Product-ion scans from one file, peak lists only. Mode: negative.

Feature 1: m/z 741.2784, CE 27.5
741.2781 (Intensität 999)
651.2452 (Intensität 330)
622.2407 (Intensität 170)
621.2337 (Intensität 843)
345.0250 (Intensität 163)
317.0305 (Intensität 184)
315.0147 (Intensität 538)
309.2073 (Intensität 228)
294.2157 (Intensität 186)
293.2121 (Intensität 277)
288.0266 (Intensität 222)
287.0198 (Intensität 923)
259.0245 (Intensität 235)
253.0930 (Intensität 148)
211.1350 (Intensität 252)
210.1210 (Intensität 302)
209.1178 (Intensität 582)
61.9871 (Intensität 193)

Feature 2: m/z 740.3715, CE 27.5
211.1333 (Intensität 40)
61.9870 (Intensität 999)

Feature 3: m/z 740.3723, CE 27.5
310.2104 (Intensität 45)
309.2071 (Intensität 58)
291.1967 (Intensität 26)
212.1369 (Intensität 49)
211.1334 (Intensität 145)
61.9870 (Intensität 999)

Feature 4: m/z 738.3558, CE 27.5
61.9870 (Intensität 999)

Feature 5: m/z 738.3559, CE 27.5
61.9870 (Intensität 999)

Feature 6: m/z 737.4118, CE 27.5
737.4117 (Intensität 999)
477.1979 (Intensität 29)
278.2202 (Intensität 26)
277.2173 (Intensität 303)
253.0930 (Intensität 40)
241.1083 (Intensität 44)
223.0971 (Intensität 31)
198.1210 (Intensität 41)
197.1177 (Intensität 854)
179.1070 (Intensität 66)
161.0964 (Intensität 27)
151.1121 (Intensität 24)
101.0233 (Intensität 33)
89.0232 (Intensität 22)
71.0125 (Intensität 53)
69.0333 (Intensität 33)
61.9871 (Intensität 30)
59.0125 (Intensität 61)

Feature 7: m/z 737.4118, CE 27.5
737.4115 (Intensität 999)
278.2208 (Intensität 62)
277.2172 (Intensität 609)
253.0920 (Intensität 36)
241.1086 (Intensität 26)
198.1214 (Intensität 33)
197.1176 (Intensität 476)
179.1069 (Intensität 85)
161.0965 (Intensität 37)
151.1121 (Intensität 29)
125.0959 (Intensität 19)
113.0230 (Intensität 19)
101.0233 (Intensität 44)
89.0231 (Intensität 27)
71.0125 (Intensität 55)
69.0332 (Intensität 58)
61.9870 (Intensität 51)
59.0125 (Intensität 68)

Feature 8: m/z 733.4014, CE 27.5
733.4034 (Intensität 999)
423.1885 (Intensität 65)
327.2176 (Intensität 147)
283.0242 (Intensität 93)
253.0928 (Intensität 49)
211.1332 (Intensität 63)
209.1180 (Intensität 73)
187.0969 (Intensität 598)
171.1018 (Intensität 188)
126.0996 (Intensität 47)
125.0962 (Intensität 853)
123.0806 (Intensität 66)
97.0647 (Intensität 175)
85.0282 (Intensität 47)
71.0124 (Intensität 59)
61.9870 (Intensität 174)
59.0125 (Intensität 72)
57.0332 (Intensität 79)

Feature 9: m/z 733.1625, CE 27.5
733.1619 (Intensität 131)
572.1103 (Intensität 30)
571.1094 (Intensität 221)
403.0670 (Intensität 164)
331.0451 (Intensität 22)
325.0356 (Intensität 53)
301.0369 (Intensität 32)
284.0284 (Intensität 94)
283.0248 (Intensität 999)
271.0248 (Intensität 22)
255.0296 (Intensität 105)
227.0345 (Intensität 67)
211.0394 (Intensität 41)
165.0548 (Intensität 30)
150.0313 (Intensität 30)
120.0114 (Intensität 22)

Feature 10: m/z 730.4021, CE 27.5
171.1018 (Intensität 20)
61.9870 (Intensität 999)

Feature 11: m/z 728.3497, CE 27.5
301.0350 (Intensität 20)
61.9870 (Intensität 999)

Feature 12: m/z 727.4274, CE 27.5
281.2487 (Intensität 35)
278.2204 (Intensität 106)
277.2171 (Intensität 999)
253.0925 (Intensität 79)
235.0817 (Intensität 31)
172.1051 (Intensität 50)
171.1018 (Intensität 858)
71.0126 (Intensität 21)
59.0125 (Intensität 206)

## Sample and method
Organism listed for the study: Bombax ceiba
Acquired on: Q Exactive
Dataset: Reference metabolome of Bombax ceiba, several tissues, redundant spectra removed
